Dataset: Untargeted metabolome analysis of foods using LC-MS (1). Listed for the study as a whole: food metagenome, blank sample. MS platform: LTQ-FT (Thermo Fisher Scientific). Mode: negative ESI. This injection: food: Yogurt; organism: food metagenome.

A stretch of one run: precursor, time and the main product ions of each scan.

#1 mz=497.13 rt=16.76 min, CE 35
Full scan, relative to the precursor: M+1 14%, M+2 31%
strong (>30%): 155.035
medium (5-30%): 256.895 334.891 377.231 436.975
weak (<5%): 283.051 407.252 419.039 451.111

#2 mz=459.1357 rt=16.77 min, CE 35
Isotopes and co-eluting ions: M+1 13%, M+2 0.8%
strong (>30%): 202.940 304.994 331.087 375.032 399.086 412.920
medium (5-30%): 161.123 333.245 346.969 397.313 412.275 413.979 415.055 429.113 430.817 440.852 442.214

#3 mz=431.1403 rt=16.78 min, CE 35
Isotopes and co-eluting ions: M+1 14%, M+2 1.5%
strong (>30%): 161.048 162.021 163.038 341.982 343.056
medium (5-30%): 178.975 179.941 180.999 262.769 263.721 281.072 283.120 340.898 373.044
weak (<5%): 142.955 265.196 312.851 325.160 327.190 354.888 394.881 415.048

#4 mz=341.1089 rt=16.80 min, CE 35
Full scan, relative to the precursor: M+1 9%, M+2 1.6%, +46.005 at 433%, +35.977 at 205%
strong (>30%): 161.000
medium (5-30%): 143.110 178.884 188.114 199.004 233.125 250.904 296.977 303.097 305.210 322.673 323.327
weak (<5%): 147.031 156.914 185.234 278.914 281.138 295.046 311.047

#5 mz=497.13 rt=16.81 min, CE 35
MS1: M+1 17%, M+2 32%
strong (>30%): 154.958
medium (5-30%): 257.033 316.971 334.813 377.218 419.075 436.849 450.766
weak (<5%): 391.175 396.031 412.779

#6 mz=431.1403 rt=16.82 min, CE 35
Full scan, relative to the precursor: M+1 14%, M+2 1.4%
strong (>30%): 161.025 162.011 343.150
medium (5-30%): 162.987 178.913 180.029 263.183 341.255 342.173 373.029 387.166
weak (<5%): 142.887 143.977 181.003 265.152 271.135 281.868 313.103 415.100

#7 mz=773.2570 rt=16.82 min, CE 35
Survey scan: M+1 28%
strong (>30%): 430.151 672.372 729.496
medium (5-30%): 398.257 431.776 737.329

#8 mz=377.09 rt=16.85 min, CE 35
strong (>30%): 160.969 178.964
medium (5-30%): 341.083
weak (<5%): 142.980 263.114 280.873

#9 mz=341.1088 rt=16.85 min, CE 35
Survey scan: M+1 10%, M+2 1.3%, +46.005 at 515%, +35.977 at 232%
strong (>30%): 161.000 251.165 295.067 322.925
medium (5-30%): 128.885 178.146 178.877 209.003 213.113 220.975 243.225 262.007 281.254 297.065 298.126 305.246
weak (<5%): 171.057 188.788 237.018 254.022

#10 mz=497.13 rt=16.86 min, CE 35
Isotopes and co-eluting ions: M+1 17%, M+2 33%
strong (>30%): 154.883 436.902
medium (5-30%): 154.167 256.960 317.013 335.145 377.184 393.052 419.032 450.970
weak (<5%): 269.225 298.920 385.148 407.102 421.159

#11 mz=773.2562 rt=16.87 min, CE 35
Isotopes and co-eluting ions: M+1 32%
strong (>30%): 430.966 711.704 737.166
medium (5-30%): 726.913

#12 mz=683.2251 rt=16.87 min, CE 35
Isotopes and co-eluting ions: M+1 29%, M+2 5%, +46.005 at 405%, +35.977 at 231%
strong (>30%): 339.118 340.995 517.029 536.284 599.930 622.540 623.189 662.914 668.340
medium (5-30%): 296.991 340.392 415.268 425.329 524.881 527.374 533.319 586.478 624.726 636.878 639.726

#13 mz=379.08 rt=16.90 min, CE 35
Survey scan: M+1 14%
strong (>30%): 160.917 178.909
medium (5-30%): 142.848 162.011 251.068
weak (<5%): 162.939 180.021 181.070 217.034 262.808 264.233 340.946

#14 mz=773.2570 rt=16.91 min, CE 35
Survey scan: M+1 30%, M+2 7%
strong (>30%): 729.367 737.398 754.844
medium (5-30%): 654.858 681.199

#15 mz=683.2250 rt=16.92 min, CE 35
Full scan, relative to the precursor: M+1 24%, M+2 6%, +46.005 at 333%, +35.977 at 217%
strong (>30%): 341.069 605.214
medium (5-30%): 527.451 604.436 636.913 646.993 665.181

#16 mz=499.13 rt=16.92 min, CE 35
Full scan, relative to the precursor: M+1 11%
strong (>30%): 156.982 392.816 453.084
medium (5-30%): 259.236 317.257 333.042 379.245 409.073 438.414 455.015 480.726
weak (<5%): 154.963 255.198 272.334 273.211 348.922 362.679 367.879 431.472 463.082

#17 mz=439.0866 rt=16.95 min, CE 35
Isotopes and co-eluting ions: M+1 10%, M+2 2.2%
strong (>30%): 161.068 179.045 379.280 421.204
medium (5-30%): 142.976 178.167 181.121 203.916 259.053 262.764 310.985 313.180 319.079 333.023 341.012 342.806 348.725 355.195 366.170 392.309 393.214 402.025

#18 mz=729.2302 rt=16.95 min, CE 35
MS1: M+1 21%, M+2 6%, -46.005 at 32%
strong (>30%): 385.220 596.406 607.015 609.107 630.117 639.003
medium (5-30%): 492.775 632.781 684.946 693.150

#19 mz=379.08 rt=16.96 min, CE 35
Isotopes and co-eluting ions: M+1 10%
strong (>30%): 161.012 178.880
medium (5-30%): 131.042 162.109 247.084 262.901 294.724 323.082 341.165

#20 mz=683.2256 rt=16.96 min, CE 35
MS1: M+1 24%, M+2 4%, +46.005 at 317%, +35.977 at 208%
strong (>30%): 340.864 503.058 592.872
medium (5-30%): 520.993 527.142 562.893 594.972

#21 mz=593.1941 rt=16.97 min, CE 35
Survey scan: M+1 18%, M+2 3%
strong (>30%): 251.137 503.110
medium (5-30%): 178.906 220.801 341.042 425.204 442.739 547.023
weak (<5%): 280.896 485.249 574.728

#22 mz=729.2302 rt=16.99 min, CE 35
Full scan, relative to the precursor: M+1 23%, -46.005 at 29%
strong (>30%): 251.230 384.999 387.296 476.500 639.467
medium (5-30%): 386.279 668.733 693.487

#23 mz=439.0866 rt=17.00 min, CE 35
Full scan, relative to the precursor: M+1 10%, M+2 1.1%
strong (>30%): 161.051 178.905 277.170 349.151 379.181 402.244 421.227
medium (5-30%): 258.954 311.170 323.003 332.006 333.199 340.968 348.255 355.148 374.163 378.024 395.119 403.877

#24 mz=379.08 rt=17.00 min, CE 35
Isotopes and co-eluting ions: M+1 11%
strong (>30%): 160.930 178.947
medium (5-30%): 162.095 251.137 262.998 341.021
weak (<5%): 113.049 143.057 179.882 262.209 263.745 280.868 342.159

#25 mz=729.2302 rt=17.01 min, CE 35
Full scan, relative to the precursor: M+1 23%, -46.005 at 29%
strong (>30%): 388.090 489.930 598.871 639.753 711.898
medium (5-30%): 632.320

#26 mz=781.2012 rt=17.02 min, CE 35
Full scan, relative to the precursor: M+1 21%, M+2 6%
strong (>30%): 276.846 401.952 421.091 439.173 593.422 691.228 707.177 721.138 762.282

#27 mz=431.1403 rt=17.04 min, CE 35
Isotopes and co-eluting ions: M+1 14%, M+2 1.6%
strong (>30%): 160.925 179.032
medium (5-30%): 341.081
weak (<5%): 143.055 262.913 280.867 323.189 340.387

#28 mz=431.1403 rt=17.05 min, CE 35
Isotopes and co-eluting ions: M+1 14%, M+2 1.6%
strong (>30%): 160.938 340.978
medium (5-30%): 178.993
weak (<5%): 142.895 162.036 179.930 262.975 281.107 323.068 342.178

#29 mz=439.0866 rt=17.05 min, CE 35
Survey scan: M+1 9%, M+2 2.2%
strong (>30%): 160.916 178.970 379.119 421.109
medium (5-30%): 221.261 280.964 310.914 349.043 352.726 365.033 376.979 391.962 394.421 395.369
weak (<5%): 322.786 393.097 403.174

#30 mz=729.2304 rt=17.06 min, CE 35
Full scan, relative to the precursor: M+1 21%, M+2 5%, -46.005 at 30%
strong (>30%): 312.953 385.284 578.964 686.923
medium (5-30%): 264.924 387.175 618.128 668.617

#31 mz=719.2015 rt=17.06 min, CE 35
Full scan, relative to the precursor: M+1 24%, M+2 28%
strong (>30%): 377.063 538.782 620.424 676.178
medium (5-30%): 395.021 572.875 628.287 704.515

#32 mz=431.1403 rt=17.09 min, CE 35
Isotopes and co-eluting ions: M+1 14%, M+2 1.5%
strong (>30%): 160.954
medium (5-30%): 178.970 262.870 341.079
weak (<5%): 143.035 280.895 323.174

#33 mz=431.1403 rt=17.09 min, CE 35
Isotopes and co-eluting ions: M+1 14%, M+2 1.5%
strong (>30%): 160.949 340.940
medium (5-30%): 179.013 262.734
weak (<5%): 142.841 161.994 280.938

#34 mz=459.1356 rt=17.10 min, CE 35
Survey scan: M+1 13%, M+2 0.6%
strong (>30%): 294.201 348.293 399.451
medium (5-30%): 152.964 227.018 307.034 373.250 412.850 431.391

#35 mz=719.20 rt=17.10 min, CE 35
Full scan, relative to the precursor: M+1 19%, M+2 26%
strong (>30%): 377.253 537.382 629.042 631.105 633.556
medium (5-30%): 262.966 353.144 466.765 554.731 601.161 620.867 673.216

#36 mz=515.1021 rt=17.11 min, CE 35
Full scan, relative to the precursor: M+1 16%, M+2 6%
strong (>30%): 172.981 468.967
medium (5-30%): 228.940 288.975 307.015 349.019 391.033 431.324
weak (<5%): 187.181 271.177 321.813 455.084 496.746

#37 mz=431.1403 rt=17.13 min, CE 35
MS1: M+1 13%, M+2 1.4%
strong (>30%): 161.002 179.016
medium (5-30%): 340.948
weak (<5%): 142.999 263.144 280.958

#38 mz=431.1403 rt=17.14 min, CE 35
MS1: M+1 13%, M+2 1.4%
strong (>30%): 161.055 340.992
medium (5-30%): 178.986 262.807 280.806
weak (<5%): 142.929 162.086 385.249

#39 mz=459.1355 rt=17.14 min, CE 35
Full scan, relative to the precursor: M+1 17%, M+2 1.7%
strong (>30%): 373.207 385.473 413.049 440.232
medium (5-30%): 161.115 162.122 174.002 307.315 330.857 368.947 381.206 412.283 413.701 415.191 441.276

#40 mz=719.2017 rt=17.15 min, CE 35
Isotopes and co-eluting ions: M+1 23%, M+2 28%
strong (>30%): 275.054 375.172 376.279 377.122 659.184 672.844 698.909
medium (5-30%): 380.456 590.908 628.301 671.542 683.217

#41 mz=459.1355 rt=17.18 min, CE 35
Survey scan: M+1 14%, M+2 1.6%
strong (>30%): 365.194 368.024 375.241 411.313 412.315
medium (5-30%): 399.043

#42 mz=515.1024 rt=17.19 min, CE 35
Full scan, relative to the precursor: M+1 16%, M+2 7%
strong (>30%): 408.692 468.933
medium (5-30%): 172.921 288.878 349.019 390.933 394.991
weak (<5%): 217.083 271.157 407.808 425.105

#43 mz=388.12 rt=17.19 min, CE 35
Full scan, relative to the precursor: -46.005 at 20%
strong (>30%): 161.053 162.020 342.150
medium (5-30%): 179.154 180.025 242.190
weak (<5%): 128.090 142.999 241.229 260.030 268.101 324.038 343.763

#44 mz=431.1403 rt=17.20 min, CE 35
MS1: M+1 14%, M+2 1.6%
strong (>30%): 161.001 162.032 178.895
medium (5-30%): 163.006 179.834 181.131 263.130 323.873 341.136 342.205 343.075 373.078
weak (<5%): 142.978 281.766 282.883 415.114

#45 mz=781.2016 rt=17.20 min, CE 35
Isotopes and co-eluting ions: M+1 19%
strong (>30%): 386.439 482.218 707.312
medium (5-30%): 428.141 763.035

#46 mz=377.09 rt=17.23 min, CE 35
strong (>30%): 160.960 178.969
medium (5-30%): 143.028 280.918 341.012
weak (<5%): 113.018 262.240 262.848

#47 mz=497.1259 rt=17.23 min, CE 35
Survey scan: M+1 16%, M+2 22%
strong (>30%): 154.909 437.089
medium (5-30%): 245.025 256.878 298.889 316.665 334.980 377.183 419.019 451.204
weak (<5%): 214.990 448.803

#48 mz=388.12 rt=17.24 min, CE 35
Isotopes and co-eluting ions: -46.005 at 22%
strong (>30%): 161.017 341.973
medium (5-30%): 161.921 179.041 259.876 340.944 370.078
weak (<5%): 292.210 327.222

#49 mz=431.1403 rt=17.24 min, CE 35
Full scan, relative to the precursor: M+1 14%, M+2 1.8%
strong (>30%): 160.976 161.955
medium (5-30%): 163.040 178.901 179.933 180.992 340.934 342.027 343.102 373.099
weak (<5%): 142.896 154.963 313.132

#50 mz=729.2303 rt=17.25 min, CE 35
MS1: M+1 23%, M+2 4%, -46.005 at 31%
strong (>30%): 385.164 632.228 639.580 669.921 686.866

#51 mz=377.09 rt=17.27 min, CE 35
strong (>30%): 160.969 178.996
medium (5-30%): 142.912 340.877
weak (<5%): 220.965

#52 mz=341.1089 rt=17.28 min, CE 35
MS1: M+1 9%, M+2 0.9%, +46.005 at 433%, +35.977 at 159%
strong (>30%): 160.977 179.001 208.899 251.023 297.101 305.088 323.057
medium (5-30%): 100.877 142.994 188.846 205.034 241.134 285.069 326.342

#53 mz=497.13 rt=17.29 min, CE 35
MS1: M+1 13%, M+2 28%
strong (>30%): 154.999 377.164 437.096
medium (5-30%): 256.936 298.784 316.948 334.850 407.252 419.034
weak (<5%): 214.957 332.911 450.322 477.231

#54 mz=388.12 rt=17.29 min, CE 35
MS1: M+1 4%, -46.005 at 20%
strong (>30%): 161.071 162.021 341.341 342.133
medium (5-30%): 260.185 264.229 281.037 281.990 314.122
weak (<5%): 179.057 180.101 262.954 298.285 299.150 328.028 329.261 370.198

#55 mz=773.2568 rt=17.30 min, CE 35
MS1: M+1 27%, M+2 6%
strong (>30%): 295.282 371.985 685.314 737.232
medium (5-30%): 426.516 460.782 729.551

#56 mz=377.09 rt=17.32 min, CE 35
strong (>30%): 160.993 178.968
medium (5-30%): 142.853 262.753 341.057
weak (<5%): 112.933 280.817 323.272

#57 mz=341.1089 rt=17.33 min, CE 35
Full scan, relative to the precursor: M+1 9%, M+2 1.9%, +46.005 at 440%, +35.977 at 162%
strong (>30%): 160.965 322.944
medium (5-30%): 221.060 228.740 237.232 249.146 273.114 281.311 296.792 305.236
weak (<5%): 133.020

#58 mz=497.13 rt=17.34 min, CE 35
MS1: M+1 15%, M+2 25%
strong (>30%): 154.901 377.174 436.985
medium (5-30%): 245.092 256.915 297.975 298.953 316.696 334.967 418.951
weak (<5%): 239.895 341.409 384.965 390.233 435.125 466.103

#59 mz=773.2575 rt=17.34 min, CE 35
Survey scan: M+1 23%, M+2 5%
strong (>30%): 431.192 515.583 656.944 683.012 728.280 729.401 737.004
medium (5-30%): 371.121 675.222

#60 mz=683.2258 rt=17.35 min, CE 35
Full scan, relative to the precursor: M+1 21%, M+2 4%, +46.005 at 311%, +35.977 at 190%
strong (>30%): 341.173
medium (5-30%): 503.162 557.423 593.168 604.830 623.051 637.080
